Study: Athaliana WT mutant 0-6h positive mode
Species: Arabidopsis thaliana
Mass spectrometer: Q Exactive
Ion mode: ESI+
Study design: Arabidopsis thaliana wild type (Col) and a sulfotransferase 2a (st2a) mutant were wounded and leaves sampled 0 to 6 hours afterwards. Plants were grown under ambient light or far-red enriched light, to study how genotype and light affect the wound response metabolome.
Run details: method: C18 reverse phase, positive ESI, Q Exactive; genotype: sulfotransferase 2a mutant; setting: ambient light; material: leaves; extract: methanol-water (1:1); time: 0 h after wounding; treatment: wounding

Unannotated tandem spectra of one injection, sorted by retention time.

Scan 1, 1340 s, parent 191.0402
m/z (Th)	Relative intensity
55.9351	0.07
71.9298	0.07
72.9377	0.24
80.9456	0.18
90.9481	0.07
113.9639	0.36
116.9664	0.31
122.0193	0.15
130.9664	0.06
131.9742	0.12
138.0341	0.17
139.9820	0.17
140.0297	1.00
148.9769	0.10
150.0141	0.19
163.0456	0.09
167.9769	0.20
168.0246	0.61

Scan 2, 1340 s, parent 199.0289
m/z (Th)	Relative intensity
60.9871	0.09
63.0027	0.11
74.0970	0.15
78.9976	0.60
97.0080	0.72
100.0760	0.03
106.9923	0.65
120.0237	0.04
125.0027	1.00
129.9788	0.02
130.0080	0.05
148.0184	0.05
158.0028	0.42
176.0133	0.18

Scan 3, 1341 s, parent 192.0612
m/z (Th)	Relative intensity
68.9433	0.09
68.9527	0.07
68.9827	0.17
72.9377	0.06
82.0143	0.13
86.9932	0.28
90.9481	0.05
100.0247	0.40
105.0035	0.25
110.0088	0.10
118.0350	0.11
123.9644	0.09
128.0193	1.00
146.0297	0.16
148.9769	0.04
151.0351	0.13
166.9875	0.05
169.0345	0.05

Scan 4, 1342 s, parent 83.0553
m/z (Th)	Relative intensity
56.0501	1.00
57.0342	0.03
57.0535	0.05
67.0297	0.05

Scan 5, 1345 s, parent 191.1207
m/z (Th)	Relative intensity
55.9350	0.09
72.9377	0.24
80.9455	0.34
90.9480	0.09
98.9559	0.09
113.9639	0.49
116.9663	0.41
122.0193	0.14
130.9664	0.09
131.9743	0.13
138.0340	0.19
139.9820	0.27
140.0297	1.00
148.9769	0.12
150.0141	0.22
167.9769	0.35
168.0246	0.63
169.0344	0.10

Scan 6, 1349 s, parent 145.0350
m/z (Th)	Relative intensity
60.9871	0.29
62.9297	0.03
78.9976	0.20
80.9931	0.03
97.0080	0.11
99.0036	0.03
104.0090	0.04
121.9662	0.03
122.0194	1.00
145.0351	0.04

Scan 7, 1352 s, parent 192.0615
m/z (Th)	Relative intensity
68.9433	0.10
68.9526	0.05
68.9827	0.25
72.9377	0.07
82.0143	0.17
86.9932	0.29
90.9481	0.04
100.0247	0.43
105.0036	0.30
110.0090	0.11
118.0351	0.10
123.9644	0.10
128.0193	1.00
146.0297	0.18
148.9770	0.04
151.0351	0.10
166.9875	0.06
169.0345	0.08

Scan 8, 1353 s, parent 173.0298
m/z (Th)	Relative intensity
60.9871	0.14
71.9299	0.03
72.9376	0.02
78.9975	0.08
80.9932	0.18
89.9403	0.03
90.9036	0.04
97.0079	0.05
99.0036	0.43
104.0089	0.11
122.0194	1.00
131.9743	0.03
132.0036	0.23
145.0351	0.03
148.9768	0.02
150.0141	0.90
173.0299	0.05

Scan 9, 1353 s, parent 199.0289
m/z (Th)	Relative intensity
60.9870	0.04
63.0028	0.03
72.0449	0.03
74.0970	0.18
78.9975	0.39
97.0079	0.84
100.0760	0.04
106.9922	0.41
120.0237	0.04
125.0026	1.00
129.9789	0.03
130.0079	0.04
148.0184	0.06
158.0027	0.36
176.0132	0.22

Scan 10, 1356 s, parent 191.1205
m/z (Th)	Relative intensity
71.9299	0.11
72.9377	0.26
80.9456	0.41
90.9480	0.11
98.9559	0.16
113.9639	0.42
116.9664	0.69
122.0193	0.15
130.9664	0.11
131.9742	0.16
138.0341	0.17
139.9821	0.40
140.0297	1.00
148.9771	0.11
150.0141	0.22
167.9769	0.51
168.0246	0.58
169.0345	0.13

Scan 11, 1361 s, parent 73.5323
m/z (Th)	Relative intensity
50.1124	0.03
56.0501	1.00
57.0341	0.05
58.0612	0.04

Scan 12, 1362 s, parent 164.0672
m/z (Th)	Relative intensity
82.0143	0.16
100.0247	1.00
118.0351	0.43
123.0404	0.09
136.0454	0.05
140.0297	0.07
141.0330	0.06
141.0508	0.07

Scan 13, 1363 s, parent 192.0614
m/z (Th)	Relative intensity
68.9433	0.07
68.9827	0.15
72.9377	0.06
82.0143	0.13
86.9932	0.31
90.9482	0.04
100.0247	0.38
105.0036	0.33
110.0089	0.07
118.0350	0.10
123.9645	0.07
128.0193	1.00
146.0297	0.16
148.9770	0.04
151.0352	0.07
166.9875	0.04
168.9400	0.04
169.0347	0.08

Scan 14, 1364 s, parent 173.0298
m/z (Th)	Relative intensity
60.9871	0.09
71.9299	0.03
72.9377	0.03
78.9975	0.09
80.9932	0.11
89.9402	0.03
90.9036	0.05
97.0080	0.08
99.0036	0.42
104.0089	0.05
107.9507	0.02
122.0193	1.00
131.9740	0.03
132.0036	0.19
145.0351	0.02
148.9769	0.03
150.0141	0.83
173.0300	0.03

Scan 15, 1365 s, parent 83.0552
m/z (Th)	Relative intensity
53.0028	0.03
55.0048	0.02
56.0501	1.00
67.0297	0.10

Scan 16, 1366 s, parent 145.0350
m/z (Th)	Relative intensity
60.9871	0.24
62.9296	0.02
75.0267	0.03
78.9976	0.21
80.9932	0.02
97.0080	0.15
99.0037	0.03
104.0090	0.03
121.9663	0.02
122.0195	1.00
145.0351	0.02

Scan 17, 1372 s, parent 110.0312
m/z (Th)	Relative intensity
55.9350	0.02
72.9377	0.19
77.9993	0.81
87.0045	1.00
90.9481	0.05

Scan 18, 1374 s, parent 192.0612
m/z (Th)	Relative intensity
68.9827	0.15
82.0143	0.13
86.9932	0.28
90.9481	0.04
100.0247	0.44
105.0035	0.27
109.9033	0.04
110.0089	0.10
117.9662	0.05
118.0351	0.10
123.0141	0.04
123.9644	0.09
128.0193	1.00
146.0297	0.18
151.0241	0.04
151.0352	0.07
166.9875	0.05
169.0345	0.14

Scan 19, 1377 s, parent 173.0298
m/z (Th)	Relative intensity
60.9871	0.11
71.9298	0.03
72.9377	0.05
78.9976	0.09
80.9932	0.11
89.9403	0.03
90.9037	0.10
97.0080	0.11
99.0036	0.49
104.0090	0.06
107.9507	0.02
122.0194	1.00
131.9298	0.03
131.9742	0.07
132.0036	0.18
148.9769	0.03
149.9403	0.04
150.0141	0.83

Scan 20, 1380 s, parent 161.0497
m/z (Th)	Relative intensity
55.9350	0.03
56.9654	0.04
60.9583	0.03
60.9870	0.04
72.9377	0.03
78.9975	0.06
93.0451	0.03
97.0079	0.09
101.9501	0.02
105.0702	0.02
120.0237	0.11
120.0557	0.05
121.0634	0.06
134.0713	0.07
138.0340	1.00
156.0246	0.03
161.0501	0.15

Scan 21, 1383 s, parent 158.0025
m/z (Th)	Relative intensity
56.0501	0.02
56.9654	0.04
60.9870	0.04
63.0027	0.02
70.0658	0.03
78.9976	0.32
86.0969	0.02
97.0080	1.00
106.9922	0.26
112.1123	0.04
113.0599	0.02
125.0026	0.88
148.0185	0.02

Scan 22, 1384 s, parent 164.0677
m/z (Th)	Relative intensity
64.9863	0.02
82.0143	0.13
82.9967	0.05
91.0546	0.05
95.0607	0.02
100.0247	1.00
105.0371	0.06
118.0350	0.41
119.0856	0.03
121.0155	0.04
122.0714	0.03
123.0405	0.07
136.0453	0.06
140.0297	0.09
141.0250	0.03
141.0331	0.05
141.0507	0.06
164.0704	0.03

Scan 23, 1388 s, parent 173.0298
m/z (Th)	Relative intensity
60.9871	0.10
71.9299	0.02
72.9377	0.06
78.9975	0.09
80.9932	0.10
89.9403	0.02
90.9036	0.13
97.0080	0.10
99.0036	0.51
104.0089	0.06
122.0194	1.00
131.9298	0.03
131.9741	0.08
132.0036	0.20
148.9769	0.02
149.9403	0.06
149.9843	0.03
150.0141	0.87

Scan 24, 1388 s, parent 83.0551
m/z (Th)	Relative intensity
52.8323	0.03
56.0501	1.00
57.6960	0.02
61.2633	0.02
65.1786	0.02
67.0296	0.08
68.9199	0.02
70.1050	0.02

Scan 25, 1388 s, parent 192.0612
m/z (Th)	Relative intensity
56.9655	0.03
64.9278	0.04
68.9827	0.24
72.9377	0.05
82.0142	0.16
86.9931	0.30
100.0247	0.37
105.0035	0.30
109.9033	0.04
110.0089	0.10
118.0350	0.10
123.0140	0.05
123.9644	0.12
128.0193	1.00
146.0296	0.19
151.0242	0.07
169.0345	0.29
171.0314	0.04

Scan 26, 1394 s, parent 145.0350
m/z (Th)	Relative intensity
60.9871	0.16
62.9296	0.03
75.0266	0.05
78.9976	0.18
93.0370	0.07
97.0080	0.23
99.0037	0.03
99.0444	0.02
104.0089	0.03
121.9662	0.03
122.0194	1.00

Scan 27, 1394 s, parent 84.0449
m/z (Th)	Relative intensity
56.0501	0.19
67.0297	0.01
68.9137	0.01
84.0449	1.00

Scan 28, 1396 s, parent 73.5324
m/z (Th)	Relative intensity
52.5234	0.05
54.6801	0.06
55.9277	0.05
56.0501	1.00
56.0583	0.20
57.0341	0.14
57.5504	0.05
60.9534	0.05
63.1672	0.05
63.6741	0.05
71.0298	0.09

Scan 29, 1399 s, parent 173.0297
m/z (Th)	Relative intensity
56.9654	0.03
60.9871	0.08
71.9298	0.02
72.9377	0.05
78.9976	0.10
80.9932	0.07
90.9036	0.14
97.0080	0.14
99.0036	0.48
104.0089	0.04
122.0194	1.00
131.9298	0.03
131.9742	0.07
132.0036	0.18
149.9402	0.08
149.9844	0.03
150.0141	0.86

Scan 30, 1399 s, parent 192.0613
m/z (Th)	Relative intensity
64.9279	0.05
68.9827	0.14
72.9376	0.05
82.0143	0.16
84.9602	0.04
86.9932	0.26
100.0247	0.46
105.0035	0.29
110.0090	0.10
118.0351	0.11
123.0141	0.04
123.9644	0.10
128.0194	1.00
132.9027	0.05
146.0296	0.19
151.0241	0.06
151.0291	0.05
169.0345	0.30
